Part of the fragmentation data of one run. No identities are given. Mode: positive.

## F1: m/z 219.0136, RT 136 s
201.005|5  178.948|5  177.001|2  176.975|3  174.950|3  168.948|2  168.030|3  161.005|5  159.008|100  158.954|13  145.983|7  143.983|17  143.929|6  142.000|3  140.995|12  140.924|2  134.962|6  132.055|3  131.908|3  125.973|8  115.012|3  99.001|2  97.010|11  88.995|2  79.022|3  75.003|3

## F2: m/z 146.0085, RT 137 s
136.913|25  134.921|67  124.994|10  121.113|15  120.964|10  117.974|11  117.913|10  116.971|10  116.910|39  116.008|48  115.978|12  108.959|41  107.957|12  107.928|12  106.904|10  104.015|70  96.000|46  95.010|100  92.948|13  91.951|16  90.948|60  88.967|17  88.913|16  86.991|36  86.003|66  80.014|17  72.931|23  71.933|17

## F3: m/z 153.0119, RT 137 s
141.987|24  141.016|42  140.980|28  139.004|9  138.985|6  132.018|5  127.001|19  125.957|5  124.995|6  123.009|39  122.985|4  118.014|13  110.020|15  109.012|28  108.991|14  106.976|22  106.954|4  104.997|8  104.929|5  101.013|27  100.940|4  99.011|4  97.007|100  90.977|15  90.947|6  79.019|6  78.996|57  72.934|7

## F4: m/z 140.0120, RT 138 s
125.970|11  124.964|18  123.992|5  122.982|3  120.012|6  119.015|6  118.993|3  117.012|6  116.006|5  110.005|31  107.963|4  106.956|7  104.959|4  99.996|6  99.003|89  97.008|100  90.956|4  88.978|8  80.985|6  79.022|6  78.995|12

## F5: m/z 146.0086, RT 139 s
136.911|11  135.925|13  134.921|61  124.986|9  120.964|9  119.930|8  117.908|12  116.910|36  116.008|9  110.954|9  108.975|12  108.957|12  108.943|10  108.010|10  100.943|12  96.001|58  95.009|100  92.951|8  90.950|8  88.969|9  87.926|10  87.907|8  86.993|46  86.087|10  85.996|14  77.988|40  73.931|9  72.935|26

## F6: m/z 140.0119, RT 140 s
127.951|5  125.974|15  125.020|5  124.962|15  122.971|4  119.017|7  118.995|6  117.013|19  116.971|8  106.008|9  103.982|8  99.004|56  97.008|100  96.991|18  90.983|6  88.993|9  84.055|9  80.991|16  80.015|8  78.996|7  78.966|7

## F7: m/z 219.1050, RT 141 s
201.089|22  189.091|35  186.068|16  175.078|17  174.069|55  173.060|21  169.072|13  159.046|11  159.007|100  158.956|13  158.073|42  157.066|41  155.061|22  146.075|11  145.066|32  144.057|13  143.983|26  141.072|42  140.997|12  131.085|23  131.049|51  129.070|40  128.062|55  116.063|15  115.055|38  103.052|12  97.008|9  91.053|30

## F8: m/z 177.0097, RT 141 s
147.006|6  146.010|4  126.010|7  125.011|16  118.998|4  118.947|2  118.001|11  117.005|11  116.006|24  109.992|4  109.012|2  108.996|3  106.012|3  105.013|11  104.015|40  99.986|2  97.995|4  97.002|7  96.005|27  95.009|100  91.053|5  87.995|8  86.994|8  86.003|24  79.020|3  76.998|6

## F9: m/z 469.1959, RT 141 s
220.105|15  219.103|100  201.090|14  191.106|2  190.098|2  189.092|29  187.071|3  186.067|3  175.074|3  174.070|12  169.064|2  159.081|8  158.069|2  157.066|5  141.070|6  131.086|4  129.069|5  79.022|4

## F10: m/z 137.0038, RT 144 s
134.942|3  116.005|12  107.018|4  106.999|4  104.015|62  102.955|2  100.982|4  97.006|5  95.999|92  95.913|3  95.092|2  95.009|49  94.987|5  87.998|7  87.104|3  86.993|100  86.886|5  86.005|29  83.006|6  82.010|2  80.991|4  78.994|4  78.982|4  77.988|25  77.057|5  76.997|11

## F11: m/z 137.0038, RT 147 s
125.009|3  120.921|2  119.957|2  119.918|3  118.003|6  116.996|3  116.006|9  104.015|49  103.882|2  101.998|4  96.990|4  95.999|73  95.009|100  94.878|3  90.948|3  87.997|3  87.925|3  86.993|69  86.004|43  80.962|3  80.011|4  78.993|3  78.012|7  77.987|19  76.998|7  75.882|4  74.929|3  72.980|5

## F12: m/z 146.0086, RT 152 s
139.924|17  136.959|21  136.920|19  136.900|14  134.920|46  133.913|27  131.924|12  127.978|17  125.014|14  122.967|12  117.974|13  117.912|20  116.909|23  116.005|17  107.988|12  105.071|14  105.047|16  104.016|12  100.943|13  97.008|14  96.000|38  95.009|100  90.950|29  90.938|19  86.994|37  76.030|14  71.957|11  70.949|25

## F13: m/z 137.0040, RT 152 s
122.040|3  120.962|6  118.984|3  118.939|3  118.003|4  116.008|12  109.984|3  108.980|4  108.144|3  107.995|5  107.002|3  105.013|3  104.015|42  102.946|6  100.930|3  97.001|3  95.999|66  95.009|100  92.074|4  89.990|3  87.996|3  86.991|56  86.070|3  86.004|34  81.019|4  78.995|3  77.988|18  76.998|11

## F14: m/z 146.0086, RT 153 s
136.917|16  134.923|57  126.979|25  125.962|18  124.988|26  122.940|7  120.959|18  117.913|15  116.998|25  116.979|29  116.911|87  108.954|23  106.999|15  104.015|65  101.924|16  95.999|54  95.009|100  91.056|23  90.945|46  88.968|26  86.993|23  86.007|19  76.997|39  72.938|17  71.923|27  70.958|14

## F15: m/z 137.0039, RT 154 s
126.003|3  125.010|9  116.010|4  110.997|5  109.989|4  106.006|3  105.016|3  104.015|53  102.955|5  97.990|4  97.959|2  97.004|6  96.982|3  95.997|69  95.898|3  95.010|100  91.120|2  87.989|5  87.928|3  86.993|86  86.005|25  84.962|3  78.012|4  77.989|33

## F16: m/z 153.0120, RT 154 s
142.998|12  142.029|12  141.988|21  141.019|43  140.978|42  138.031|7  123.952|7  123.103|6  123.005|10  122.969|19  120.989|9  118.017|28  110.018|13  109.010|8  108.990|19  107.005|7  104.990|7  101.013|28  100.940|8  97.007|100  90.979|23  88.964|7  79.021|11  78.997|33  77.038|9

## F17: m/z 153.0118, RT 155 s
144.096|5  141.987|9  141.019|22  140.979|41  138.963|9  134.920|9  132.014|11  126.970|8  123.007|34  122.972|35  120.991|8  118.014|9  117.920|9  115.016|17  110.019|30  108.989|22  107.979|5  106.976|6  104.995|9  104.959|8  101.018|20  97.007|71  95.031|8  88.987|9  87.903|6  79.023|9  78.997|100  74.927|8

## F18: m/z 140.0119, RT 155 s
129.969|18  128.006|11  127.952|5  125.982|11  125.939|7  124.996|9  124.964|21  123.976|8  115.023|8  113.010|9  111.008|12  110.010|24  104.952|9  99.002|58  98.003|12  97.009|100  93.983|8  90.978|9  88.991|14  87.990|15  80.991|24  79.021|10  78.992|17

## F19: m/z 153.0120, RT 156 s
142.996|10  141.985|9  141.018|24  140.981|26  132.956|4  127.004|11  124.986|5  123.011|35  122.968|6  118.016|21  115.978|5  111.994|5  109.023|8  108.989|7  106.978|12  104.997|9  101.012|6  99.012|12  97.007|100  92.937|4  90.944|5  88.993|5  88.964|11  79.021|10  78.996|57  78.012|7  77.016|5  72.984|5

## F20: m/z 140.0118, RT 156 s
126.995|5  125.939|4  124.962|21  123.992|5  122.987|5  117.014|13  116.997|5  110.009|6  103.952|5  102.979|4  101.993|4  99.004|45  97.007|100  93.985|7  90.992|14  88.991|3  87.992|7  87.931|4  82.960|6  80.993|25  80.977|4  79.021|16  78.998|23  78.977|3  76.964|6

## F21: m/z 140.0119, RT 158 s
127.949|8  126.997|7  126.979|8  125.975|24  124.985|11  124.964|42  118.994|15  117.011|8  110.009|7  107.944|9  106.953|4  105.958|5  101.991|11  99.004|60  97.083|6  97.006|100  95.962|3  93.976|5  90.982|14  89.954|8  89.010|11  88.992|13  80.992|16  78.996|34  77.970|5

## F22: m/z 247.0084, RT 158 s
204.942|10  189.916|23  188.007|4  187.002|84  186.929|77  177.070|4  171.977|5  171.905|54  169.916|5  168.993|39  168.917|39  166.029|4  159.008|100  153.894|31  144.933|4  144.018|4  143.984|44  143.012|53  140.996|16  126.927|6  125.000|18  109.978|8  108.913|8  99.001|6  97.006|7  90.903|30  79.054|4  79.020|5

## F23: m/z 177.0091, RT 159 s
147.007|6  146.005|3  126.009|4  125.011|4  119.000|2  118.002|7  117.004|8  116.006|22  109.989|2  107.999|4  106.008|2  105.013|11  104.014|51  102.954|2  97.003|11  96.006|25  95.009|100  91.052|4  87.993|6  86.993|10  86.003|43  78.991|4  76.997|8

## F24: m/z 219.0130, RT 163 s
200.997|6  196.958|4  192.968|3  177.018|2  175.075|2  174.073|2  170.989|3  169.083|3  161.994|4  159.008|100  152.968|4  145.984|11  144.967|5  143.984|27  143.956|2  143.932|11  140.998|23  135.944|2  134.960|9  131.064|7  125.973|7  108.954|4  99.996|6  99.003|11  97.009|4  96.988|4  91.054|4  79.026|7

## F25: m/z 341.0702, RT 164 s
323.057|17  287.055|11  270.050|11  269.045|100  241.050|6  213.054|3  185.062|5  157.066|6  155.062|3  131.049|19  129.070|9  128.062|5

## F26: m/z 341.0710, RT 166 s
323.057|17  295.057|3  287.057|17  270.044|7  269.045|100  264.095|3  243.066|2  241.046|6  213.054|6  185.063|6  184.996|2  163.035|3  157.066|13  155.064|11  142.953|2  131.050|23  129.068|6  128.062|10

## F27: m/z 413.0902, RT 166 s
382.065|6  381.059|44  364.052|8  363.048|100  347.158|6  337.070|23  335.110|6  333.074|12  327.057|9  320.100|11  259.159|6  257.972|6  246.166|6  229.161|9  215.991|9  213.062|7  197.976|13  193.090|8  187.103|7  173.128|6  170.939|7  168.097|9  156.995|6  147.074|8  119.963|7  119.087|6  101.949|7  97.068|6

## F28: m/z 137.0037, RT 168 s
116.006|16  115.974|2  109.125|4  108.978|3  107.999|2  105.006|3  104.014|19  95.999|57  95.010|94  93.041|3  88.994|4  87.926|8  86.993|100  86.003|26  79.986|5  77.988|14  76.999|4

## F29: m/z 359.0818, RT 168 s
341.061|4  324.072|5  323.058|41  288.062|4  287.057|20  270.047|17  270.019|2  269.046|100  267.067|3  241.048|9  213.053|6  202.138|2  185.061|6  169.065|4  157.067|6  155.029|2  154.995|4  145.066|4  134.981|5  131.048|8  129.071|4  128.064|7  120.995|2  116.005|3  105.035|2

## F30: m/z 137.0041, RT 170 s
125.012|7  116.005|20  109.002|4  108.021|4  107.134|2  107.000|5  104.014|53  102.950|3  100.944|2  97.005|17  96.060|2  95.998|60  95.009|100  87.990|9  87.926|3  87.027|3  86.992|88  86.003|27  80.013|3  78.996|3  78.012|3  77.987|27  76.998|4  70.956|2

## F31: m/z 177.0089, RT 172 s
156.982|2  147.006|11  146.008|2  126.009|6  125.011|8  118.001|7  117.004|7  116.006|26  108.996|6  105.014|14  104.014|35  97.003|9  96.007|28  95.009|100  91.053|3  88.000|5  86.997|12  86.004|29  79.023|2  77.990|3  76.996|9  74.974|2

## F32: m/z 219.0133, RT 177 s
219.011|19  182.024|5  181.981|3  168.952|7  163.980|3  161.991|4  159.973|3  159.007|100  158.952|4  152.973|5  152.953|4  145.983|6  145.961|4  144.965|3  143.982|38  143.928|7  140.998|14  137.067|5  135.001|3  134.979|3  122.973|6  120.989|3  105.966|4  99.003|4  98.006|4  97.025|4  83.928|5  78.995|4

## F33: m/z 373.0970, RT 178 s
324.058|6  323.056|41  288.057|3  287.055|11  270.049|14  269.045|100  241.050|6  213.055|3  185.061|6  157.066|6  131.050|15  129.070|4  128.061|2

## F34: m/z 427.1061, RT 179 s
396.082|9  395.077|76  391.180|3  378.069|9  377.063|26  364.052|26  363.047|100  360.111|5  351.085|10  345.043|13  325.052|7  324.057|4  323.048|5  319.058|5  300.134|4  288.054|4  275.083|3  271.045|9  270.048|36  269.044|9  261.157|4  242.045|5  219.053|3  211.116|3  197.099|3  187.082|3  157.062|3  108.090|3

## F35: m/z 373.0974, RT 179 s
324.064|4  323.056|38  288.060|3  287.057|14  270.049|13  269.045|100  241.050|5  213.057|2  185.060|6  157.067|9  131.050|14  129.070|5  128.062|7

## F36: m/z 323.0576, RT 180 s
287.047|10  283.062|5  270.953|6  270.045|5  269.851|5  269.045|100  263.028|5  246.938|8  241.053|8  219.025|7  212.981|8  200.978|5  196.049|5  194.990|5  185.060|14  173.037|5  171.906|8  168.918|8  159.003|7  157.064|9  156.027|5  152.898|7  149.030|6  139.021|6  131.051|39  128.062|13  117.033|5  88.953|6

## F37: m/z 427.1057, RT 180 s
395.073|67  377.059|60  364.055|23  363.046|100  351.078|11  350.082|18  345.034|57  344.045|12  328.124|14  325.065|13  323.056|18  320.167|13  319.057|16  273.169|12  270.050|46  269.044|45  215.103|11  201.071|15  198.071|12  197.945|13  193.041|11  188.927|11  172.044|17  160.079|21  121.102|21  115.060|14  95.082|13  89.904|15

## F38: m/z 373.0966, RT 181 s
324.064|7  323.056|39  313.144|3  294.952|3  288.055|3  287.051|7  270.046|15  269.046|100  241.052|5  240.041|2  213.055|3  190.960|3  186.030|2  185.061|6  157.067|2  131.048|7  129.071|4  128.063|4  81.074|2

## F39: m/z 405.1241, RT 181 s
373.098|2  355.082|6  342.073|3  341.069|3  324.060|3  323.058|57  295.064|2  288.062|3  287.055|21  270.048|13  269.045|100  267.061|2  244.118|2  241.048|3  213.057|2  185.058|5  173.093|4  157.051|4  143.086|2  131.050|9  116.064|2

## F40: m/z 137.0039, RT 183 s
125.012|5  120.965|3  118.947|2  116.004|7  109.011|5  104.015|45  101.006|2  99.005|7  96.999|6  95.999|100  95.009|89  94.987|3  93.046|2  87.996|10  87.934|3  87.019|2  86.992|81  86.070|3  86.002|36  80.012|3  79.998|3  78.988|3  77.988|30  77.939|2  77.000|3  76.000|3  72.936|2  71.994|5

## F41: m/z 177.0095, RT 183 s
147.005|5  146.010|7  126.009|6  125.011|8  118.993|3  118.001|9  117.004|11  116.007|24  109.988|3  108.996|7  105.012|16  104.014|48  97.004|9  96.008|29  95.009|100  91.055|5  87.998|5  86.994|12  86.003|29  77.988|3  76.996|4

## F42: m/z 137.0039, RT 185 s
126.016|3  125.011|3  120.986|2  120.963|3  116.995|2  116.008|31  107.987|3  106.997|5  105.009|5  104.014|59  99.004|2  97.994|3  95.998|100  95.073|4  95.009|93  94.985|4  87.998|13  86.992|65  86.005|20  85.903|2  80.013|3  79.020|4  78.994|6  77.987|36  76.999|4  74.972|3  72.933|3  71.008|5

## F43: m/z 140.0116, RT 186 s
129.966|26  126.979|19  125.001|20  124.966|12  122.952|17  117.006|44  106.989|27  101.993|20  100.011|17  99.005|100  98.000|27  97.009|20  88.991|27  80.998|23  79.000|32

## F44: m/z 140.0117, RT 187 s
125.976|19  124.967|88  122.952|13  120.972|11  117.013|16  115.017|13  112.025|14  106.992|17  106.958|27  101.992|28  101.004|11  99.004|100  97.006|47  88.990|54  80.992|14  78.996|15

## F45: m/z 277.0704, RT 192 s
259.073|10  254.049|10  253.045|13  237.038|15  235.034|25  211.981|9  193.037|100  187.071|19  185.105|11  179.028|13  179.006|11  175.027|47  159.079|10  158.033|11  155.069|13  152.055|11  142.078|13  141.073|14  139.008|12  138.062|10  133.031|15  131.046|19  129.073|21  128.064|32  117.071|12  95.050|13  91.052|19  79.020|27

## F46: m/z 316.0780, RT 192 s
295.046|14  291.055|13  259.097|11  259.057|13  253.044|58  239.055|16  236.040|14  235.031|77  194.046|16  193.040|100  175.028|65  171.002|11  167.087|13  157.101|12  157.019|59  155.061|15  152.986|14  152.065|18  143.087|15  142.078|18  141.021|12  139.007|22  137.059|42  134.981|14  129.069|12  128.063|25  105.045|15  79.020|22

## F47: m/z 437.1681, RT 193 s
360.726|6  359.149|13  339.228|8  281.952|7  271.132|7  259.100|6  255.118|9  253.108|7  251.104|6  240.095|7  213.094|10  203.109|6  202.109|7  189.095|8  173.061|7  167.084|11  167.035|6  159.018|9  157.087|6  137.069|12  123.065|6  97.102|6  93.071|8  84.080|6  83.048|56  80.916|7  79.059|11  79.020|100

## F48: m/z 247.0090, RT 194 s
215.025|4  204.940|12  189.916|15  187.927|4  187.003|42  186.929|85  173.098|7  172.918|5  171.906|72  168.993|36  168.918|35  159.008|100  154.058|4  153.893|33  152.991|9  143.984|38  143.012|43  142.975|6  140.998|14  135.930|4  131.933|4  130.080|4  129.955|5  125.975|6  125.001|24  109.919|5  108.914|10  90.903|13

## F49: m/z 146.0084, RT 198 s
134.919|14  117.936|10  115.992|25  109.956|17  107.925|10  106.977|17  106.921|7  105.013|29  104.014|28  104.000|12  103.928|15  97.007|18  95.996|20  95.008|100  91.956|8  90.947|73  87.991|16  87.929|8  87.894|11  86.992|65  86.003|51  85.988|11  77.987|26  77.882|21  76.998|11  72.937|26  71.927|9  70.958|13

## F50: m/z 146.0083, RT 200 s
138.972|6  138.939|13  136.913|8  134.920|10  125.988|13  124.990|5  118.927|15  117.975|10  104.015|36  95.999|48  95.009|100  91.953|18  90.948|5  88.967|14  86.993|58  86.003|22  77.985|15  72.953|11  72.927|21  70.951|10

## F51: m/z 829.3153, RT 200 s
753.299|6  752.305|31  751.300|100  720.287|10  719.279|19  669.252|19  666.268|8  665.260|16  652.246|5  651.248|19  637.238|6  633.240|13  619.211|8  565.197|15  547.201|11  533.193|11  519.200|8  516.178|6  505.194|9  259.100|6  257.080|11  241.086|22  231.109|6  213.090|12  187.078|9  185.094|8  119.049|6  83.049|68

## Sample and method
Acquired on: Maxis II HD Bruker q-TOF
Sample: run type: standard
Dataset: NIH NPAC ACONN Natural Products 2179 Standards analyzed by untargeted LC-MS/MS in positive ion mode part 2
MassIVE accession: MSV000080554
